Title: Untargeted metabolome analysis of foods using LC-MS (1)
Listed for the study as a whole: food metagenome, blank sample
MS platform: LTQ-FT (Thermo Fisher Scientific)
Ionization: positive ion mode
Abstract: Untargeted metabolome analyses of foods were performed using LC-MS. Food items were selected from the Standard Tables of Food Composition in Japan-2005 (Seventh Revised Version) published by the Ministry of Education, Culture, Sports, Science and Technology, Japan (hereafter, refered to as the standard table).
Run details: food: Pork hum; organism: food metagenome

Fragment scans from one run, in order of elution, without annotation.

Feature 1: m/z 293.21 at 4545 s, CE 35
Strong	275.1905
Medium	257.1210
Weak	159.0405

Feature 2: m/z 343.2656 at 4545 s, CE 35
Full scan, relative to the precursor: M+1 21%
Strong	325.2833

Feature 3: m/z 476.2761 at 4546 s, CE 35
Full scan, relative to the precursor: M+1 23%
Strong	335.2650 / 458.2928
Medium	415.3319

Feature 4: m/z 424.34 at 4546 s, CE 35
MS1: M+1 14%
Strong	135.0608 / 146.9565 / 162.9202 / 177.0922 / 178.9021 / 193.2215 / 202.9798 / 241.1629 / 253.1871 / 255.1572 / 263.1943 / 267.0162 / 283.1333 / 293.8269 / 319.1422 / 375.4202 / 406.0007 / 406.7115

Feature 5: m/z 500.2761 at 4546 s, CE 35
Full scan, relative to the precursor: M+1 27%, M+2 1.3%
Strong	360.2671 / 483.2773
Medium	359.3022 / 463.3780 / 482.3205

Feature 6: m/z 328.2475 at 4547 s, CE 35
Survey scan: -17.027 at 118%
Strong	275.2761 / 293.1797 / 310.2636 / 311.1449
Medium	195.0858 / 198.9686 / 213.1860 / 298.9801

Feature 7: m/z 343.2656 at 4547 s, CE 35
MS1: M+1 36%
Strong	325.2391
Medium	307.1736

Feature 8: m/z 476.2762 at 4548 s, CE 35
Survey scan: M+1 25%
Strong	335.3727 / 458.2166
Medium	415.2844
Weak	261.0384

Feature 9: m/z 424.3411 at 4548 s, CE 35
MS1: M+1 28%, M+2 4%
Strong	161.0280 / 175.1382 / 179.1515 / 189.2307 / 245.3050 / 255.0805 / 263.2813 / 269.0680 / 281.0304 / 406.1374
Medium	153.1303 / 181.0907 / 193.1947 / 227.2513 / 241.1693 / 253.0330 / 283.2606 / 309.1235

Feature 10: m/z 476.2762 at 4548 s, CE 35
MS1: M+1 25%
Strong	336.3231 / 459.2564
Medium	441.4572
Weak	433.7115

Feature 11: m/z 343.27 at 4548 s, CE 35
Strong	325.2526
Medium	307.2192

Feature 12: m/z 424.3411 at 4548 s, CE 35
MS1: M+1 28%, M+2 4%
Strong	139.1649 / 146.9998 / 149.9570 / 203.1345 / 245.2770 / 365.3544 / 407.2479
Medium	153.1750 / 164.1540 / 194.1734 / 198.9516 / 241.1610 / 246.1366 / 263.2746 / 347.2578 / 351.0755 / 366.2099 / 369.7385

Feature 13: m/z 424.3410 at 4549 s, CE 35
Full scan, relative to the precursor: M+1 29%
Strong	160.9634 / 175.2149 / 179.2030 / 189.1540 / 245.2022 / 263.3071
Medium	143.0067 / 153.0415 / 157.1376 / 163.1399 / 165.1604 / 217.1775 / 225.2520 / 239.0795 / 241.0986 / 311.3478 / 322.8779 / 365.4110

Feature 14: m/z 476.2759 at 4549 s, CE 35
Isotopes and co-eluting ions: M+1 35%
Strong	335.2735 / 458.2352
Medium	261.3185 / 415.2534

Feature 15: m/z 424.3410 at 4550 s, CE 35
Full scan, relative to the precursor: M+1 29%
Strong	148.1920 / 152.8893 / 156.9603 / 161.1365 / 175.0413 / 181.2227 / 188.9410 / 207.1711 / 239.1820 / 245.2937 / 246.1645 / 255.0656 / 263.0385 / 264.0927 / 367.3779 / 407.4127 / 410.1558
Medium	283.9835

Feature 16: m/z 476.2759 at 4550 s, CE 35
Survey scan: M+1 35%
Strong	336.3882 / 459.2539
Medium	335.2473 / 416.2453 / 458.4284
Weak	262.2634 / 441.0100

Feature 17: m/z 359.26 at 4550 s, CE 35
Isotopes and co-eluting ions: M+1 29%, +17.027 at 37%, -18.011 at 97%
Strong	341.3332
Medium	251.2981 / 265.3297 / 315.3779 / 323.2283

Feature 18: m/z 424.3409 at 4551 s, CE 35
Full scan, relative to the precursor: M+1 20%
Strong	175.0630 / 245.1942 / 263.2045
Medium	133.0787 / 156.9643 / 161.0664 / 163.1879 / 165.0933 / 179.0824 / 189.1546 / 193.1258 / 207.1771 / 246.2355 / 255.2108 / 283.2196 / 295.2144 / 365.2451 / 407.4676

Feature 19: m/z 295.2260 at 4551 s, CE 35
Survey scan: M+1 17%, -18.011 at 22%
Strong	277.1874
Medium	259.1679

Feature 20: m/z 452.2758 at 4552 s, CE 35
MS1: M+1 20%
Strong	311.2621
Medium	434.1953

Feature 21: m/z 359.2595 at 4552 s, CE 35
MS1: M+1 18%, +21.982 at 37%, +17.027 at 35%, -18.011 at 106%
Strong	341.3604
Medium	153.0290 / 222.2056 / 251.2443 / 278.0809 / 323.4035
Weak	279.0907 / 327.6848

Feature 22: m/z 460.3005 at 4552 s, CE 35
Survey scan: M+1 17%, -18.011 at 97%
Strong	213.1454 / 281.3021 / 329.3890 / 343.8739 / 354.8625 / 362.3130 / 367.2895 / 400.4314 / 414.1927 / 415.1963 / 422.1817 / 442.2006 / 451.0908
Medium	304.2689 / 338.1423 / 381.2394 / 401.1114 / 424.0168

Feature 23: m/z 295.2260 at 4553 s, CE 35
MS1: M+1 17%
Strong	277.1554
Medium	259.1345

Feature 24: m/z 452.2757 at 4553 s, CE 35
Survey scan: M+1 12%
Strong	311.2665
Medium	434.1512

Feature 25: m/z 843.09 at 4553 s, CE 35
Strong	511.2799 / 639.4161 / 661.2350 / 697.4423 / 739.0263 / 767.3148 / 788.7534 / 801.1829 / 815.6467 / 823.1397 / 824.8699
Medium	433.8154 / 512.6933 / 742.4077 / 775.1459 / 807.8950 / 828.0685

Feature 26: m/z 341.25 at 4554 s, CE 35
Strong	323.2184
Medium	247.2755 / 296.1987 / 305.1780

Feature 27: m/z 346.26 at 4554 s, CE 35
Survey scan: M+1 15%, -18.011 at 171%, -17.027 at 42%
Strong	206.9660 / 241.1406 / 275.1728 / 293.1106 / 298.3425 / 302.2502 / 328.2853 / 329.0368
Medium	107.0107 / 177.1480 / 189.2412 / 253.0501 / 257.0525 / 310.1021 / 310.8516 / 315.2346 / 318.2708 / 323.0732

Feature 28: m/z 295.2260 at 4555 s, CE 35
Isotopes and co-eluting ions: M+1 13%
Strong	277.2467
Medium	259.2856

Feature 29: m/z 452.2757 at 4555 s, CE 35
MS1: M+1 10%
Strong	311.2650
Medium	434.3293

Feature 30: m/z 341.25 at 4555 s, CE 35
Strong	323.2473

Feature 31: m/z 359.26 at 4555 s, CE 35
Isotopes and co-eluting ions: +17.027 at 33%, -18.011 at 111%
Strong	341.2050
Medium	251.2592 / 265.2462 / 323.1925

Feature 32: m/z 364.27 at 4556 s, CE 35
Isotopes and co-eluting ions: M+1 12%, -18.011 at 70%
Strong	346.1625
Medium	110.9577 / 122.9902 / 136.9850 / 160.0471 / 173.0526 / 233.1485 / 241.2988 / 277.1942 / 283.3232 / 311.0768 / 321.1263 / 329.3176 / 332.2633 / 342.0671 / 343.2623 / 347.0525 / 354.9531

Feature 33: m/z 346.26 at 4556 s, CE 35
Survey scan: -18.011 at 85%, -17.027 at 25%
Strong	109.0496 / 167.1289 / 195.0172 / 211.1775 / 257.2370 / 275.3273 / 293.1700 / 310.7283 / 315.0105 / 328.1606
Medium	139.0217 / 225.0272 / 227.1868 / 241.0524 / 297.2409 / 298.2853 / 301.8034 / 328.8163

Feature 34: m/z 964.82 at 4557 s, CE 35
Strong	277.8475 / 404.3165 / 507.4899 / 633.0834 / 701.4264 / 746.8122 / 812.5061 / 909.2968 / 946.4766
Medium	415.4153 / 574.2847 / 698.0040 / 764.5181 / 819.4445 / 884.7310 / 894.3597 / 904.8679

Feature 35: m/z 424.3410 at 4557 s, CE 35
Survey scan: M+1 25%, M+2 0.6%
Strong	135.0944 / 146.8532 / 176.1391 / 179.1273 / 190.1343 / 221.9778 / 245.1654 / 246.1015 / 255.1621 / 263.2278 / 284.0138 / 367.2612 / 408.1986
Medium	148.0954 / 154.0368 / 167.1416 / 180.9905 / 408.9142

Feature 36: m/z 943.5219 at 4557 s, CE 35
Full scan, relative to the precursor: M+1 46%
Strong	566.4265 / 665.6428 / 701.5704 / 786.2093 / 809.0866 / 853.7250 / 897.1307 / 925.4454
Medium	547.1587 / 608.4260 / 795.3528

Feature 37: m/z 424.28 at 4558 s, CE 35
Strong	147.0392 / 189.1160 / 193.1066 / 263.2314
Medium	133.0556 / 135.0360 / 137.0058 / 160.9813 / 163.0245 / 165.1328 / 175.1690 / 179.0748 / 203.0842 / 252.9451 / 255.2101 / 266.9603 / 282.9919 / 295.3183

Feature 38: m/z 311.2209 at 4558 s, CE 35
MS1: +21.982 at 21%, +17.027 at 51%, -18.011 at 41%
Strong	293.2349
Medium	211.1003 / 253.0623 / 275.2314
Weak	265.1006

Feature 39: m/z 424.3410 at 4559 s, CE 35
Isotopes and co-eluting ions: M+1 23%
Strong	162.1083 / 175.1570 / 181.1019 / 246.2175 / 263.1935 / 264.2586 / 296.2356 / 366.2481
Medium	135.1464 / 147.0626 / 150.9569 / 154.0487 / 157.0941 / 161.0406 / 189.0367 / 190.2018 / 295.3404 / 408.3203

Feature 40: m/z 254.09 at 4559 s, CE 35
Strong	151.0816 / 151.9767 / 153.0873 / 194.1150 / 206.1332 / 217.1238 / 236.2068 / 239.1643
Medium	102.9086 / 108.1010 / 159.1830 / 161.1689 / 197.2014 / 198.9381 / 208.0261 / 211.2249 / 227.2334 / 235.1658

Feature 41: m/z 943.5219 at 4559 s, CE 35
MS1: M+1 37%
Strong	703.6849 / 755.1182 / 802.2073 / 869.5128 / 925.6017
Medium	367.2370 / 385.4371 / 420.9977 / 616.9623 / 696.0447 / 828.1528 / 862.7121

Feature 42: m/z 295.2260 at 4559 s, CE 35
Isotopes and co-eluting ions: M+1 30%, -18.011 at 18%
Strong	279.1584
Medium	239.2209
Weak	261.1683

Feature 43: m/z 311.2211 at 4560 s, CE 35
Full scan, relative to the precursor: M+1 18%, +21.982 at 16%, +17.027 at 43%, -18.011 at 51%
Strong	293.2189
Medium	253.0337 / 275.1550

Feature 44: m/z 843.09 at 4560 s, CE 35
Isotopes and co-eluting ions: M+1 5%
Strong	689.8787 / 780.7164
Medium	676.7793 / 824.3932

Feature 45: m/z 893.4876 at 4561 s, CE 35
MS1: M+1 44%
Strong	564.6346 / 580.2846 / 874.5405 / 876.3344
Medium	577.2434

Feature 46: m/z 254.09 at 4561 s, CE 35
Strong	151.8896 / 153.1208 / 190.1927 / 208.9583 / 218.2574 / 235.8091 / 237.1411

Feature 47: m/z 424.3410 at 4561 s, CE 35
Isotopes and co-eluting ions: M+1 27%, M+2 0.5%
Strong	161.0606 / 162.1572 / 175.1627 / 179.0851 / 189.1738 / 245.2458 / 247.2769 / 264.2456 / 270.2056 / 284.1483 / 366.2415 / 408.3391
Medium	151.0275 / 176.2142 / 193.2304 / 269.1718 / 326.2147 / 376.8654

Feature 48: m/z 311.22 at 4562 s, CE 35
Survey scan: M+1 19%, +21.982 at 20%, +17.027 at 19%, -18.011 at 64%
Strong	293.2516
Medium	253.3004 / 275.3114
Weak	121.0538 / 251.1316

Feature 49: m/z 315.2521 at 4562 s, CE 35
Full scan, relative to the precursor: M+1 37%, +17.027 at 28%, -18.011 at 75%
Strong	279.1805 / 297.1708

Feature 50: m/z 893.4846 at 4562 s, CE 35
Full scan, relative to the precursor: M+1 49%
Strong	341.2127 / 440.7762 / 673.3720 / 677.5714 / 731.5175 / 756.9980 / 777.7482 / 820.0230 / 856.9654 / 870.7192 / 876.4222 / 883.9249
Medium	580.1518 / 665.1163 / 750.0465 / 813.7156 / 829.0275 / 835.7228

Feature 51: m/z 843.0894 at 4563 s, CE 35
Strong	568.9195 / 738.0099
Medium	251.0975 / 825.2852

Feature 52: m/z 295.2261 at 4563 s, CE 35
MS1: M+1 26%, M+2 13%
Strong	279.2108
Medium	239.2650
Weak	261.2776

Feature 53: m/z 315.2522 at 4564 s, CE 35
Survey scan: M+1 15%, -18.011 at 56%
Strong	279.1969 / 297.1464

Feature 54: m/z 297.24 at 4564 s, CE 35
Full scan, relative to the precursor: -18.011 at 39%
Strong	279.3162
Weak	243.1972 / 261.2158

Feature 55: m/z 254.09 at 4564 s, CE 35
Strong	151.0694 / 152.0531 / 216.9709 / 231.8554 / 235.8880 / 237.2839
Medium	120.9823 / 212.9317 / 252.1407

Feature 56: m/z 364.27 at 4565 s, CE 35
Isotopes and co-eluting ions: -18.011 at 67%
Strong	219.2649 / 345.8432
Medium	135.0474 / 151.1807 / 155.1484 / 183.0814 / 202.0421 / 206.1560 / 210.2231 / 230.8656 / 246.8093 / 273.1656 / 279.2498 / 283.2833 / 318.8734 / 346.6718
Weak	311.0714

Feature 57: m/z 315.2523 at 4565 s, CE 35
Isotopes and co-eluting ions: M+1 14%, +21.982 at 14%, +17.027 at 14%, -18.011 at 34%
Strong	279.2992 / 297.2424

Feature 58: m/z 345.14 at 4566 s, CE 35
Strong	326.2921 / 327.3215
Medium	182.9484 / 309.2748

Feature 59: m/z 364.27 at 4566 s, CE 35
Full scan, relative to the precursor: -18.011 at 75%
Strong	346.2381 / 347.2721
Medium	120.9184 / 141.1224 / 167.9248 / 179.2191 / 191.0962 / 212.2101 / 227.2809 / 296.3554 / 315.2109 / 319.0334 / 319.8738 / 320.9263 / 323.3472 / 328.2720 / 329.1011 / 343.8686

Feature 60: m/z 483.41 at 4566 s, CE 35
Strong	406.3365 / 424.4930
Medium	158.0408 / 405.1543 / 425.4472
Weak	465.5001

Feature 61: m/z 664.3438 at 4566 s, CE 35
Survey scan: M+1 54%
Strong	580.4257 / 628.4094 / 646.3810
Medium	353.0010 / 608.7360 / 610.3051 / 613.3404
Weak	449.0851 / 502.2985

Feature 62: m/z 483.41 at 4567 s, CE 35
Strong	406.4690 / 424.3889

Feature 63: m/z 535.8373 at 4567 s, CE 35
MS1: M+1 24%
Strong	351.3788 / 353.2360 / 374.3782 / 410.7904 / 424.1287 / 465.9632 / 474.7863 / 475.6554 / 482.3636 / 489.4302 / 494.4052 / 499.1192 / 504.8558 / 517.1915 / 518.3362 / 526.2899 / 527.2090
Medium	354.3951

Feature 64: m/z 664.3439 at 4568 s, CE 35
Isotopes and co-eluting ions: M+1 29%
Strong	580.2930 / 610.4084 / 628.3145 / 646.3486
Medium	562.3061 / 645.6808
Weak	354.3044

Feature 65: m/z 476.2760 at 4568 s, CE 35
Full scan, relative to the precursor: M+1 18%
Strong	336.3138 / 459.2850
Medium	335.3632 / 458.2543
Weak	416.4146

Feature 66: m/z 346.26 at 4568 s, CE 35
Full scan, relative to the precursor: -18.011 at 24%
Strong	240.7851 / 275.1445 / 279.2480 / 293.3242 / 297.1324 / 299.8353 / 305.0578 / 328.0933 / 329.2685
Medium	108.9024 / 175.0387 / 191.1723 / 191.9309 / 194.9877 / 227.0783 / 311.0988 / 315.0762 / 316.3783

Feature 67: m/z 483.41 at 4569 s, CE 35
Strong	406.4776 / 424.4343

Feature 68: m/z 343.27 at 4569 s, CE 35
Strong	325.2632

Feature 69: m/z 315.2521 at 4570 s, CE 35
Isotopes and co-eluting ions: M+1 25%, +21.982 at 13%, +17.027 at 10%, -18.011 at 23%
Strong	280.2864 / 298.1633

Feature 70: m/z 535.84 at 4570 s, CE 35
Strong	255.0408 / 353.2056 / 474.7578 / 476.4110 / 494.6525 / 516.9876 / 526.4743
Medium	197.0095 / 269.0582 / 364.0925 / 393.0401 / 424.1688 / 447.3538 / 462.4591 / 475.3728 / 502.9214 / 518.1181 / 518.7310

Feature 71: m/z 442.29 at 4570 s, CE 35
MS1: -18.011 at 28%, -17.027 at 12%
Strong	395.9872 / 401.1920 / 424.1891 / 425.0251
Medium	285.1600 / 298.1033 / 313.2621 / 324.0674 / 326.2257 / 329.2658 / 379.3201 / 397.4314 / 428.2221

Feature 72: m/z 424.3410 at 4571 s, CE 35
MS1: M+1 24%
Strong	160.9270 / 179.0449 / 189.2135 / 245.3014 / 263.2763
Medium	135.0579 / 153.1054 / 162.9890 / 165.1506 / 175.1416 / 181.1654 / 207.1522 / 252.9169 / 255.2654 / 269.2116 / 309.2419 / 329.2290 / 365.3854

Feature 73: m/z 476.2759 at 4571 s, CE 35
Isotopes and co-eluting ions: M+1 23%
Strong	335.3907 / 458.2138
Medium	261.2963 / 415.2048

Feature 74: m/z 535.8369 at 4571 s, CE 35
Strong	293.3295 / 475.0798 / 489.5965 / 517.5767
Medium	294.1042 / 329.3806 / 363.6782 / 377.9699 / 399.4001 / 404.2883 / 406.6871 / 415.3781 / 416.2896 / 423.9245 / 430.4143 / 453.2754 / 518.3851 / 526.9226
